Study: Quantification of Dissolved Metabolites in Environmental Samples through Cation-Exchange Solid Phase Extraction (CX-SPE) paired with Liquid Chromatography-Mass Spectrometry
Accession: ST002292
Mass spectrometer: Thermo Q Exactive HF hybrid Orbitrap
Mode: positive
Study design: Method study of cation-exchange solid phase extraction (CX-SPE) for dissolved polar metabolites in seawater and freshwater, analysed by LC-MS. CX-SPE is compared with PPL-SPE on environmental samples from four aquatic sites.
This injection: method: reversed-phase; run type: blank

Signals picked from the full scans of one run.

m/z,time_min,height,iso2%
99.014,1.48,9.3e4,-
202.086,1.48,2.6e5,-
155.118,1.48,1.9e5,-
226.180,1.48,1.5e5,-
135.055,1.48,8.6e4,-
227.110,1.49,3.2e5,-
217.126,1.49,1.9e5,-
155.053,1.49,4.9e5,-
214.180,1.49,1.3e5,-
146.081,1.50,1.2e5,-
110.522,1.50,1.3e5,-
260.059,1.50,1.0e5,-
264.163,1.51,2.2e5,-
201.095,1.51,1.4e5,-
127.050,1.51,9.5e4,-
318.170,1.51,9.4e4,-
169.050,1.52,1.5e5,-
282.206,1.52,1.3e5,-
99.014,1.52,1.0e5,-
321.119,1.52,8.5e4,-
152.071,1.52,3.2e5,-
129.111,1.52,1.5e5,-
239.110,1.52,1.2e5,-
164.071,1.52,9.9e4,-
284.186,1.53,2.7e5,-
234.080,1.53,1.0e5,-
148.039,1.53,2.8e5,-
154.050,1.53,1.2e5,-
123.117,1.53,9.6e4,-
174.055,1.53,9.2e4,-
151.112,1.53,8.6e4,-
168.138,1.54,2.2e5,-
179.128,1.54,1.4e5,-
194.045,1.54,1.2e5,-
141.055,1.54,8.8e4,-
275.070,1.54,8.5e4,-
224.186,1.54,8.3e4,-
154.086,1.54,3.0e5,-
176.034,1.54,1.9e5,-
257.121,1.55,1.3e5,-
141.066,1.55,1.3e5,-
160.097,1.55,1.3e5,-
260.001,1.55,8.6e4,-
147.102,1.56,8.4e4,-
210.113,1.56,4.9e5,-
183.149,1.56,1.2e5,-
129.102,1.56,9.9e4,-
255.170,1.56,9.9e4,-
250.144,1.57,3.6e5,-
141.091,1.57,2.7e5,-
240.123,1.57,1.8e5,-
131.107,1.57,1.6e5,-
166.144,1.57,8.5e4,-
174.076,1.58,1.1e5,-
117.091,1.58,1.0e5,-
113.096,1.59,2.4e5,-
173.129,1.59,8.4e4,-
206.118,1.59,2.6e5,-
260.095,1.59,9.2e4,-
248.186,1.60,1.6e5,-
155.994,1.60,8.3e4,-
238.144,1.60,3.3e5,-
185.038,1.60,1.5e5,-
296.149,1.61,4.9e5,-
110.522,1.61,1.5e5,-
185.117,1.61,9.4e4,-
130.032,1.61,9.2e4,-
132.004,1.61,1.6e5,-
324.022,1.61,9.9e4,-
183.988,1.61,9.3e4,-
225.110,1.61,9.2e4,-
246.183,1.62,3.1e5,-
167.107,1.62,2.2e5,-
292.154,1.62,2.1e5,-
99.014,1.62,1.2e5,-
365.048,1.62,9.6e4,-
262.074,1.62,8.7e4,-
167.045,1.62,3.5e5,-
227.175,1.62,2.6e5,-
241.101,1.62,1.5e5,-
171.065,1.62,1.3e5,-
231.170,1.62,1.2e5,-
196.133,1.63,4.1e5,-
188.563,1.63,2.2e5,-
136.073,1.63,2.1e5,-
191.074,1.63,1.1e5,-
201.094,1.63,3.3e5,-
159.149,1.63,1.7e5,-
96.081,1.63,1.1e5,-
327.174,1.63,8.3e4,-
261.152,1.64,1.9e5,-
139.982,1.64,1.6e5,-
160.133,1.64,1.4e5,-
142.123,1.64,1.4e5,-
184.986,1.64,1.1e5,-
156.102,1.64,3.1e5,-
238.180,1.64,1.5e5,-
222.149,1.65,5.2e5,-
130.967,1.65,1.6e5,-
288.159,1.65,1.4e5,-
321.131,1.65,1.2e5,-
161.065,1.65,9.8e4,-
236.092,1.65,9.0e4,-
218.139,1.65,2.2e5,-
183.989,1.65,8.9e4,-
360.223,1.66,9.4e4,-
258.116,1.67,5.1e5,-
367.005,1.67,2.0e5,-
363.009,1.67,8.6e4,-
351.032,1.68,4.4e5,-
392.059,1.68,3.7e5,-
369.043,1.68,2.0e5,-
222.496,1.68,1.1e5,-
444.042,1.68,9.4e4,-
176.143,1.68,8.3e4,-
314.181,1.68,3.4e5,-
110.522,1.68,1.7e5,-
282.206,1.68,1.4e5,-
174.055,1.68,1.3e5,-
342.212,1.68,1.1e5,-
297.153,1.68,9.7e4,-
192.538,1.69,1.9e5,-
265.069,1.69,3.4e5,-
115.076,1.69,3.1e5,-
191.128,1.69,1.5e5,-
213.051,1.69,1.1e5,-
293.124,1.69,1.1e5,-
183.104,1.69,9.4e4,-
294.206,1.70,4.1e5,-
201.543,1.70,1.8e5,-
190.035,1.70,1.7e5,-
213.110,1.70,1.7e5,-
181.030,1.70,1.1e5,-
99.014,1.70,1.0e5,-
155.070,1.70,3.2e5,-
236.186,1.70,1.6e5,-
180.065,1.70,9.7e4,-
249.045,1.70,8.3e4,-
205.097,1.71,1.6e5,-
137.060,1.71,1.3e5,-
178.123,1.71,9.6e4,-
222.497,1.71,8.9e4,-
296.222,1.71,1.9e5,-
99.014,1.71,1.1e5,-
221.136,1.71,8.2e4,-
264.196,1.72,4.8e5,-
110.522,1.72,1.5e5,-
149.035,1.72,1.4e5,-
136.039,1.72,8.4e4,-
223.154,1.72,1.5e5,-
190.144,1.72,1.0e5,-
207.076,1.72,9.7e4,-
147.055,1.73,1.1e5,-
245.136,1.73,1.5e5,-
111.056,1.73,1.3e5,-
268.212,1.73,8.5e4,-
176.071,1.76,3.6e5,-
153.001,1.76,1.1e5,-
290.139,1.76,8.6e4,-
114.074,1.76,1.1e5,-
99.014,1.76,9.7e4,-
193.144,1.77,4.6e5,-
143.070,1.77,1.5e5,-
160.133,1.77,1.1e5,-
238.201,1.77,4.0e5,-
214.180,1.77,1.3e5,-
210.170,1.77,1.1e5,-
166.086,1.78,2.3e5,-
155.082,1.78,9.8e4,-
253.064,1.78,9.2e4,-
244.100,1.78,3.2e5,-
165.018,1.79,1.0e5,-
113.060,1.79,3.2e5,-
213.925,1.79,9.9e4,-
99.014,1.79,8.7e4,-
214.253,1.79,8.5e4,-
182.154,1.80,3.1e5,-
130.032,1.80,1.9e5,-
212.165,1.80,1.7e5,-
197.129,1.80,1.0e5,-
206.154,1.80,9.4e4,-
178.086,1.81,1.9e5,-
196.170,1.81,1.1e5,-
135.067,1.82,4.2e5,-
230.175,1.82,1.8e5,-
117.103,1.82,3.5e5,-
130.159,1.82,1.8e5,-
121.029,1.82,1.5e5,-
306.080,1.82,1.2e5,-
150.055,1.82,8.8e4,-
129.091,1.83,4.0e5,-
111.081,1.83,2.9e5,-
182.079,1.83,1.3e5,-
278.085,1.83,1.0e5,-
229.126,1.84,5.0e5,-
97.065,1.85,2.5e5,-
232.154,1.85,2.3e5,-
293.124,1.85,2.3e5,-
248.128,1.85,1.2e5,-
153.091,1.86,1.4e5,-
163.050,1.86,1.3e5,-
224.128,1.87,5.7e5,-
262.111,1.88,1.9e5,-
143.126,1.88,1.1e5,-
183.102,1.88,3.2e5,-
246.170,1.88,2.1e5,-
163.039,1.88,1.4e5,-
140.071,1.88,1.1e5,-
312.217,1.88,1.1e5,-
218.139,1.88,9.5e4,-
261.116,1.89,4.9e5,-
201.095,1.89,9.5e4,-
183.989,1.89,8.6e4,-
242.175,1.90,2.5e5,-
125.084,1.90,2.4e5,-
265.072,1.90,1.1e5,-
351.032,1.90,2.2e5,-
367.005,1.90,1.1e5,-
171.102,1.90,1.1e5,-
392.059,1.91,1.7e5,-
180.102,1.91,1.6e5,-
184.540,1.91,1.4e5,-
369.043,1.91,1.3e5,-
222.495,1.91,1.2e5,-
93.070,1.91,1.2e5,-
316.053,1.91,1.1e5,-
162.089,1.92,5.4e5,-
108.081,1.92,5.0e5,-
141.104,1.92,3.6e5,-
125.084,1.92,3.6e5,-
286.144,1.92,1.2e5,-
223.097,1.92,8.8e4,-
123.105,1.93,1.9e5,-
248.095,1.93,1.1e5,-
107.073,1.93,9.4e4,-
140.539,1.93,9.1e4,-
182.081,1.93,9.0e4,-
139.677,1.93,8.8e4,-
216.096,1.93,3.1e5,-
171.102,1.93,1.1e5,-
298.201,1.93,1.0e5,-
98.097,1.94,1.5e5,-
244.097,1.94,1.2e5,-
174.113,1.94,9.5e4,-
100.510,1.94,8.4e4,-
210.113,1.95,5.7e5,-
223.079,1.95,1.3e5,-
253.118,1.95,9.8e4,-
131.118,1.95,1.3e5,-
188.071,1.95,1.1e5,-
278.139,1.95,1.0e5,-
148.522,1.95,8.4e4,-
188.092,1.96,4.3e5,-
125.084,1.96,2.9e5,-
149.940,1.96,1.5e5,-
165.091,1.96,1.1e5,-
160.030,1.96,9.1e4,-
180.990,1.96,1.1e5,-
233.121,1.96,1.0e5,-
99.081,1.96,8.7e4,-
168.102,1.97,1.7e5,-
99.014,1.97,1.3e5,-
202.086,1.97,1.2e5,-
222.497,1.97,1.2e5,-
159.113,1.98,5.9e5,-
224.165,1.98,2.2e5,-
204.102,1.98,1.1e5,-
228.123,1.98,1.1e5,-
131.930,1.98,9.2e4,-
227.175,1.99,2.4e5,-
171.065,1.99,1.7e5,-
211.133,1.99,1.7e5,-
142.032,1.99,1.2e5,-
205.097,1.99,1.2e5,-
110.522,2.01,1.6e5,-
130.967,2.01,1.3e5,-
152.071,2.01,2.8e5,-
178.050,2.01,2.3e5,-
99.513,2.01,1.8e5,-
169.032,2.01,1.1e5,-
182.118,2.02,3.6e5,-
204.139,2.02,8.2e4,-
167.034,2.03,1.8e5,-
152.095,2.04,1.9e5,-
153.026,2.04,1.1e5,-
155.529,2.04,1.0e5,-
191.084,2.04,3.9e5,-
190.098,2.04,2.7e5,-
154.060,2.04,1.9e5,-
144.021,2.04,1.4e5,-
145.055,2.04,1.1e5,-
142.552,2.04,9.5e4,-
253.055,2.04,9.2e4,-
294.081,2.04,9.1e4,-
210.095,2.05,3.8e5,-
170.105,2.05,2.0e5,-
101.060,2.05,1.7e5,-
140.071,2.05,1.4e5,-
246.008,2.05,1.2e5,-
165.568,2.05,1.1e5,-
190.078,2.05,1.3e5,-
154.050,2.05,8.3e4,-
233.129,2.06,1.6e5,-
586.051,2.06,1.1e5,-
97.515,2.06,1.1e5,-
199.094,2.07,1.3e5,-
99.014,2.07,9.6e4,-
143.126,2.08,1.6e5,-
151.075,2.08,1.4e5,-
256.191,2.09,1.1e5,-
163.050,2.10,2.7e5,-
116.107,2.10,3.4e5,-
388.052,2.10,1.3e5,-
99.014,2.10,9.7e4,-
105.034,2.11,4.7e5,-
91.055,2.11,2.3e5,-
201.123,2.11,1.7e5,-
130.539,2.11,1.5e5,-
365.158,2.11,1.0e5,-
247.039,2.11,8.3e4,-
158.118,2.13,2.3e5,-
136.076,2.13,2.3e5,-
203.110,2.13,1.3e5,-
188.071,2.13,1.7e5,-
183.102,2.13,1.3e5,-
235.079,2.13,1.1e5,-
294.207,2.14,1.7e5,-
318.170,2.14,8.3e4,-
227.074,2.14,2.1e5,-
188.092,2.14,1.4e5,-
266.212,2.15,9.2e4,-
154.086,2.16,2.1e5,-
110.522,2.16,1.7e5,-
248.128,2.17,1.3e5,-
152.107,2.17,3.0e5,-
358.207,2.18,2.9e5,-
215.175,2.18,8.7e4,-
224.071,2.18,4.2e5,-
110.522,2.19,1.4e5,-
228.102,2.21,1.8e5,-
400.052,2.23,1.6e5,-
161.071,2.23,2.8e5,-
227.175,2.23,2.0e5,-
110.522,2.23,1.6e5,-
222.076,2.23,9.1e4,-
244.100,2.25,2.2e5,-
162.058,2.25,1.1e5,-
110.060,2.27,1.6e5,-
110.522,2.27,1.4e5,-
109.102,2.28,2.3e5,-
156.102,2.30,1.5e5,-
219.171,2.30,8.6e4,-
174.113,2.30,1.5e5,-
110.522,2.30,1.3e5,-
220.134,2.30,1.2e5,-
230.175,2.31,3.6e5,-
288.160,2.31,3.8e5,-
226.090,2.32,1.8e5,-
237.124,2.32,1.6e5,-
280.064,2.32,3.3e5,-
245.186,2.32,1.7e5,-
152.071,2.32,1.2e5,-
200.128,2.33,1.5e5,-
168.066,2.33,1.1e5,-
216.160,2.33,3.9e5,-
406.042,2.33,1.3e5,-
296.186,2.34,1.2e5,-
238.144,2.34,4.0e5,-
174.149,2.34,2.3e5,-
174.055,2.35,4.0e5,-
240.160,2.35,2.9e5,-
133.029,2.35,1.6e5,-
224.165,2.35,1.5e5,-
237.094,2.35,1.1e5,-
188.071,2.35,1.0e5,-
110.522,2.36,1.3e5,-
151.092,2.37,2.8e5,-
197.097,2.38,2.9e5,-
294.207,2.39,2.4e5,-
264.123,2.39,1.0e5,-
278.085,2.40,1.1e5,-
182.081,2.41,9.0e4,-
219.113,2.43,3.1e5,-
164.071,2.43,1.8e5,-
302.175,2.43,8.5e4,-
216.102,2.43,1.1e5,-
115.076,2.45,1.9e5,-
213.924,2.45,8.3e4,-
265.155,2.45,9.9e4,-
99.014,2.46,9.7e4,-
222.149,2.47,3.8e5,-
214.180,2.47,2.2e5,-
219.141,2.47,1.7e5,-
234.149,2.48,1.7e5,-
147.084,2.48,1.5e5,-
397.216,2.49,1.5e5,-
185.130,2.49,1.3e5,-
367.259,2.49,1.3e5,-
236.072,2.50,5.5e5,-
206.115,2.50,1.7e5,-
